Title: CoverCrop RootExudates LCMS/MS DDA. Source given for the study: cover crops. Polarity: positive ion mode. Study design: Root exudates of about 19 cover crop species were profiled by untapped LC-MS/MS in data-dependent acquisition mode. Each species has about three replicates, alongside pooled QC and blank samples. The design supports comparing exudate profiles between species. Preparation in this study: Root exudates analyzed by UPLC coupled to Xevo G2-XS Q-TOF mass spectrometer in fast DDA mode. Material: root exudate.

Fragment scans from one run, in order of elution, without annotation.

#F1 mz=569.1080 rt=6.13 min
top | 229.0470, 390.3501
high | 472.3541, 552.3127
mid | 171.0060, 207.0658, 317.0732, 472.3788, 488.3404
low | 149.0263, 170.9959, 175.0452, 195.0412, 230.0502, 265.1020, 279.1825, 288.1234, 337.1484, 375.0982, 420.4100, 472.2462, 479.3416, 481.2318, 488.3595, 489.2585, 490.3572, 501.6625, 525.2780, 536.7637, 538.2760, 538.2935, 547.2706, 551.2884, 552.2732, 552.3853, 552.4323

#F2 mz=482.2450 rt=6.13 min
top | 482.2521
high | 89.0613, 109.0717, 112.1087, 144.0761, 149.0242, 159.0893, 166.0900, 171.1377, 193.0514, 207.0645, 208.0828, 353.1834, 363.0668, 400.1516, 447.2374, 449.2470

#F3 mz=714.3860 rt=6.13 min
top | 140.0736, 299.2314, 528.2440, 551.3615, 682.2151, 697.4799

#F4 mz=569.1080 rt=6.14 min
top | 390.3492
high | 229.0488, 472.3527, 472.3677
mid | 207.0617, 207.0715, 552.3052
low | 149.0220, 152.1217, 171.0034, 179.0417, 203.1165, 207.0526, 230.0482, 265.1021, 317.0586, 317.0723, 323.1710, 345.0786, 346.1384, 412.1462, 419.2331, 451.2179, 488.3452, 490.3625, 505.2742, 524.0496, 526.3479, 538.2747, 538.2990, 538.7877, 546.2744, 547.2689, 547.7731, 552.3275

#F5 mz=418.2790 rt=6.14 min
top | 374.3172
mid | 216.0664, 265.1173, 265.2286, 319.2096, 375.3212
low | 112.1136, 137.0921, 159.1169, 169.0697, 191.0712, 193.1279, 216.0775, 229.0986, 233.0854, 237.2333, 247.2160, 265.1036, 279.2218, 292.2384, 293.2409, 301.1524, 312.9980, 317.2215, 319.1953, 334.0779, 336.2397, 337.2022, 337.2223, 338.1134, 359.1349, 361.1570, 374.2773, 377.2051, 401.0003, 401.2072

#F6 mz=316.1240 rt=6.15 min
top | 188.0722
high | 117.0687, 216.0674
mid | 110.0243, 115.0603, 117.0760, 145.0634, 160.0770, 170.0581, 172.0785, 189.0769, 199.0397, 298.1404
low | 105.0692, 115.0513, 133.0656, 137.0276, 142.0675, 143.0434, 144.0766, 144.0839, 144.0902, 145.0759, 161.0615, 170.0674, 171.0505, 171.0607, 174.0566, 174.1319, 189.0573, 198.0570, 234.1863, 259.1374, 270.1526, 271.1263, 300.0980

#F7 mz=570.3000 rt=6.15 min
top | 390.3474, 472.3553
high | 391.3556, 473.3562, 552.3121
mid | 229.0507, 391.3406, 488.3420, 490.3633, 570.2994
low | 93.0721, 112.1156, 167.0754, 179.1033, 203.1062, 206.1129, 207.0723, 221.1163, 252.0888, 304.1568, 311.1503, 385.1741, 391.3857, 429.1547, 459.1640, 464.2994, 468.1106, 472.3796, 491.3546, 498.1928, 513.1047, 525.2776, 540.8047, 553.2388, 553.3059, 553.3295

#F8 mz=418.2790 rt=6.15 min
top | 374.3179
high | 337.2114
mid | 216.0668, 217.0630, 235.1380, 255.1330, 265.1134, 265.2336, 318.1056, 319.1982, 320.2089, 323.1380, 331.1938, 336.1533, 359.1536, 375.3154, 375.3306, 400.2473, 401.2067
low | 114.0630, 142.1232, 155.1346, 161.0995, 183.1502, 191.1158, 237.1145, 248.2209, 298.1457, 299.1688, 318.2329, 344.2137, 373.1575, 373.2058, 374.2170, 374.2529, 379.1679

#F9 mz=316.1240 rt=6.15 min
top | 188.0706
high | 117.0694, 199.0388, 216.0676
mid | 110.0274, 117.0753, 143.0494, 145.0647, 170.0611, 172.0764, 172.0861, 189.0728, 298.1466
low | 91.0629, 92.0600, 115.0555, 132.0827, 133.0651, 142.0722, 144.0779, 144.0904, 160.0755, 160.0871, 161.0588, 163.0522, 171.0648, 173.0627, 174.0576, 189.0802, 198.0521, 199.1533, 200.0404, 270.1542, 298.2617, 298.2791, 300.1078

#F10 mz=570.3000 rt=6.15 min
top | 390.3495, 472.3525
high | 473.3578
mid | 391.3485, 391.3654, 488.3614, 490.3585, 521.7570, 552.3058, 552.3331
low | 99.0821, 188.1004, 207.0730, 229.0416, 265.1120, 266.1095, 277.0654, 319.9168, 320.2024, 330.1962, 338.7405, 358.1240, 382.1826, 437.2584, 455.2517, 470.3439, 471.3464, 483.2837, 489.3384, 490.3753, 491.3623, 529.2394, 538.7805, 553.2162, 553.3081, 553.3276

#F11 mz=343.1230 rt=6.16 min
top | 203.1055
high | 163.0363, 203.1162
mid | 149.0295, 164.0364, 182.0635, 195.1573, 204.1132, 215.0847, 260.1131, 261.1080, 261.1800, 262.1159, 262.1259, 262.1843, 289.1591, 297.1487, 321.1660, 326.1871
low | 83.0840, 130.9863, 138.0903, 163.0480, 203.0392, 205.1218, 213.1404, 228.0663, 238.0785, 254.2032, 255.1780, 260.1047, 261.2112, 267.0800, 286.1429, 302.0859, 325.1222

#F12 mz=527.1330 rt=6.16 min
top | 149.0236, 251.0939
high | 252.0984, 265.1140, 295.1198, 303.0933, 321.0972
mid | 89.0606, 144.0806, 161.0703, 172.0832, 193.0471, 207.0651, 223.0589, 237.0803, 247.0599, 281.0924, 281.1076, 281.1233, 303.0776, 304.1043, 305.1029, 317.0996, 342.0721, 393.2213, 401.1990, 408.3405, 417.2455, 437.2386, 447.2093, 447.2608, 465.6650, 469.1217, 483.1194, 504.7328, 505.7746

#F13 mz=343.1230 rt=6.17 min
top | 203.1060
high | 163.0383, 262.1820
mid | 114.0887, 118.0658, 153.0562, 155.0883, 158.0708, 158.1146, 160.0801, 164.0453, 174.0902, 206.1118, 213.1081, 213.1263, 215.0898, 220.9563, 225.0431, 225.1630, 226.1726, 239.1915, 256.0931, 258.1911, 261.1048, 261.1195, 262.1162, 262.1933, 265.2314, 283.1166, 283.2078, 286.0885, 291.8786, 301.1572, 303.1600, 303.1733
low | 123.0104

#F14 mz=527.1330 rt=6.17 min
top | 251.0912
high | 149.0222, 469.1250
mid | 133.0870, 189.0568, 193.0569, 207.0649, 237.0767, 243.0550, 248.1673, 252.0961, 265.1131, 281.0993, 295.1175, 303.0804, 303.0907, 317.0936, 353.1076, 407.1036, 469.1011

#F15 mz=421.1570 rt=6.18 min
top | 149.0224, 207.0652, 305.1031, 339.2372
high | 93.0783, 112.1122, 157.0847, 199.0611, 215.1319, 219.0981, 230.1179, 241.1164, 247.0636, 248.1308, 265.1075, 288.1667, 306.2752, 317.1751, 321.2260, 333.2054, 340.2532, 360.2411, 363.1431, 363.1750
mid | 189.0566, 205.1143, 207.0864, 251.0948, 269.2251, 297.0714, 319.1837, 323.2163, 363.3057, 377.2724, 403.2070, 403.2874

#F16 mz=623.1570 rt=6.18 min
top | 207.0691, 229.0467, 265.1081
high | 229.0590, 230.0537, 265.0641, 269.1065, 279.1594, 347.1515, 503.1425, 605.1738, 605.2543
mid | 108.0587, 114.1000, 133.0964, 171.1119, 247.0940, 302.1068, 315.1638, 322.2482, 360.1068, 383.0799, 397.0945, 403.1736, 410.2399, 418.1634, 432.1865, 527.2097, 531.9089, 560.1380, 565.1292, 565.1609, 606.2343, 615.3168

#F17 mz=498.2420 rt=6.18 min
top | 323.0172, 498.2379
high | 89.0538, 89.0621, 112.1125, 112.1182, 114.0921, 149.0194, 161.0285, 170.1003, 173.0576, 189.0525, 207.0676, 231.1027, 263.0261, 265.1068, 265.1188, 281.1614, 359.1450, 361.1331, 380.1432, 386.4236, 422.1399, 447.2164, 481.2651

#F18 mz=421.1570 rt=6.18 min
top | 149.0248, 189.0579, 207.0599, 207.0714, 339.2329
high | 157.0870, 193.1271, 208.0645, 215.1276, 241.1143, 265.1017, 265.1123, 267.2292, 305.1010, 333.2007, 375.2043
mid | 111.0468, 112.1145, 157.0506, 157.0782, 159.0465, 176.0730, 190.0567, 190.1842, 196.0836, 197.1177, 223.0995, 230.1194, 247.0441, 268.1774, 276.1114, 288.1682, 315.2118, 333.1767, 362.8062, 404.3010

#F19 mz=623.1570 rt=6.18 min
top | 229.0476
high | 207.0570, 207.0671, 265.1032, 368.2699, 605.1756, 606.1592
mid | 80.9581, 89.0627, 127.0743, 183.0509, 195.0994, 207.0776, 216.9275, 230.0487, 273.1560, 279.0805, 287.1222, 306.1619, 331.1489, 341.0683, 366.1537, 412.3044, 417.1087, 418.3367, 431.1665, 433.2923, 448.2219, 477.6572, 519.1703, 532.4183, 534.3906, 572.7778, 578.2457, 605.2928, 606.2678

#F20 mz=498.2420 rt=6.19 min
top | 207.0650, 244.0968, 265.1086, 388.2684, 473.3803, 480.2249
high | 112.1132, 127.0791, 133.0238, 149.0266, 154.0696, 158.0526, 199.0121, 238.1105, 242.1064, 245.0914, 261.1120, 274.0721, 280.1505, 308.1953, 350.1089, 353.1350, 381.2150, 392.1948, 416.1425, 416.2342, 444.9574, 445.2679, 451.1175, 456.2339, 457.1936, 457.2357, 463.0696

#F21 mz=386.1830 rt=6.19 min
top | 304.1330
mid | 305.1372

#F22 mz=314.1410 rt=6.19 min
top | 143.0878, 232.0980
high | 128.0651, 157.0666, 160.1118, 171.0772, 175.0773, 186.0978, 187.0787, 214.0855, 255.1365, 297.1777
mid | 91.0513, 91.0625, 103.0606, 105.0693, 110.1065, 117.0714, 129.0754, 141.0656, 158.1024, 159.0862, 160.1188, 161.9802, 169.0666, 171.0859, 185.0679, 186.0875, 211.1130, 213.0892, 227.1538, 233.1012, 237.1238, 241.1187, 241.1262, 297.1068

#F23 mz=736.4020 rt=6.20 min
top | 736.4125
low | 141.0197, 207.0637, 215.1310, 281.1075, 317.1676, 472.2451, 650.3267, 718.3376

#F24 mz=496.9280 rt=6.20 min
top | 207.0631, 265.1161, 359.1095, 427.1196, 496.9339
high | 112.1137, 117.0979, 144.0801, 149.0205, 149.0288, 157.0497, 178.0907, 189.0621, 198.1477, 210.1141, 217.1305, 229.0498, 232.1294, 253.1017, 253.1283, 313.1766, 322.1477, 415.1736, 478.3302, 486.2803, 493.2697

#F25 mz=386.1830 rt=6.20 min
top | 304.1329
high | 305.1369

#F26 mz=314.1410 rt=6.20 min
top | 143.0834, 160.1132, 214.0849, 229.1254, 232.0977
high | 83.0844, 91.0520, 91.0588, 103.0557, 105.0803, 117.0737, 143.0489, 143.0585, 157.0599, 157.0717, 171.0777, 175.0733, 183.1208, 186.0864, 186.0935, 186.1832, 187.0716, 213.0939, 241.1183, 242.1930, 255.1377, 296.1700
mid | 105.0691, 141.0738, 144.0907, 169.0685, 186.1924, 236.1130, 269.1649, 273.1564, 297.1788

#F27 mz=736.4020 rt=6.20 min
top | 736.4117
low | 88.0396, 112.1109, 137.1315, 195.1283, 245.1331, 299.1499, 338.2144, 389.2392, 472.8438, 474.4979, 482.1591, 513.7271, 522.6877, 525.2683, 527.2661, 585.2682, 613.2336, 617.1216, 629.1327, 646.2779, 651.3769, 659.4791, 676.2378, 680.5941, 690.2037, 695.1954, 697.2599, 709.2323, 718.4456, 719.2989, 724.8527, 729.0286

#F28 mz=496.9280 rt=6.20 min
top | 207.0654
high | 127.0994, 144.0140, 149.0219, 149.0306, 157.0474, 177.1089, 186.0822, 189.0626, 209.1730, 239.0916, 239.0995, 243.1511, 263.0327, 265.1034, 265.1161, 267.1317, 273.0641, 273.0871, 274.0733, 275.1687, 279.2142, 357.1964, 361.2029, 363.1074, 365.1693, 370.2638, 450.1761, 479.3417
mid | 179.1083, 228.1503, 235.9998

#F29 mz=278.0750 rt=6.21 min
top | 201.0462
mid | 159.0131
low | 80.0076, 103.0548, 105.0369, 119.0956, 123.0803, 145.0640, 159.1042, 160.0191, 162.0396, 163.0761, 171.1164, 173.0575, 243.0961

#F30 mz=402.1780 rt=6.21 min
top | 320.1288
high | 321.1319
mid | 302.1183
low | 212.0694, 212.0787, 214.0857, 224.0711, 303.1129, 303.1255

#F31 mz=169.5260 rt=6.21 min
top | 128.0619, 141.0698
high | 115.0538, 127.0523, 128.0713, 153.0652, 153.0787
mid | 72.0802, 80.8969, 88.9811, 88.9952, 91.0516, 92.9586, 102.0466, 110.0747, 115.0611, 117.0750, 123.0807, 128.1107, 129.0634, 130.0735, 142.0688, 142.0750, 152.0679, 152.0742, 152.0828, 153.0537, 154.0763, 166.0664, 167.0818

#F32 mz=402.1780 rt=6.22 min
top | 320.1280
mid | 212.0712, 302.1180, 321.1332
low | 214.0863, 214.0991, 224.0677, 343.1589

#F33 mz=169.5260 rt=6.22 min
top | 128.0610, 128.0683
high | 72.0866, 115.0506, 115.0587, 141.0684, 152.0685
mid | 87.9431, 88.9817, 92.0566, 115.0247, 127.0556, 127.0625, 129.0665, 129.0773, 139.0537, 140.0563, 152.0458, 152.0571, 153.0662, 154.0808, 155.0828, 155.0930
low | 151.0473, 155.0719, 167.0804

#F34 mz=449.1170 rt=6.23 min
top | 229.0470
high | 207.0657
mid | 149.0245, 171.0049, 230.0498, 243.0848
low | 185.0548, 208.0666, 265.1083, 306.0156, 419.2006

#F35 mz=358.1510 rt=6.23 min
top | 276.1023
mid | 277.1054, 313.1995
low | 255.1567

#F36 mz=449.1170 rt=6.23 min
top | 229.0475
high | 207.0659
mid | 149.0237, 171.0051, 230.0499
low | 208.0726, 243.0848, 243.0923

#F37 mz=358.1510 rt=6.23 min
top | 276.1019
high | 277.1069
mid | 313.1984
low | 255.1568

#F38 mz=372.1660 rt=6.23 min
top | 290.1191
high | 291.1239
mid | 212.0704, 331.1452
low | 83.0835, 103.0570, 105.0386, 105.0717, 109.1040, 132.0670, 191.0865, 208.1194, 215.1075, 217.0098, 217.1184, 218.0429, 222.1426, 231.0874, 233.1247, 239.2173, 255.1683, 255.1778, 273.1494, 289.1369, 290.1442, 290.1563, 299.1244, 312.1642, 314.1230, 326.1721, 327.1186, 330.1346, 331.0829, 331.0990, 331.1315, 335.1841

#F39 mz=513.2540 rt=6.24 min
top | 112.1145, 149.0213, 157.0917, 166.0863, 169.0896, 204.9779, 251.1331, 265.1026, 265.1139, 371.1568, 386.2808, 404.1982, 426.1443, 473.2654, 487.2176
high | 255.0898, 263.1891, 285.1504, 297.1008, 340.0311, 341.1432, 359.1193, 472.2008, 473.1191, 478.2647, 495.2973

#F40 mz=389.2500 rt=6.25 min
top | 245.1996, 307.1998, 389.2521
high | 161.1089, 163.1223, 163.1302, 189.1017, 207.1124, 245.2109, 289.1937, 307.2146, 308.2072
mid | 121.0735, 189.1132, 207.0656, 207.1191, 208.1246, 216.0697, 225.1250, 246.1446, 246.2068, 290.1842, 290.2018, 349.1797, 353.1931
low | 151.1188, 159.0454, 173.1068, 197.0781, 198.0634, 263.0684, 271.1815, 289.1672, 307.1227, 307.1693, 361.2120
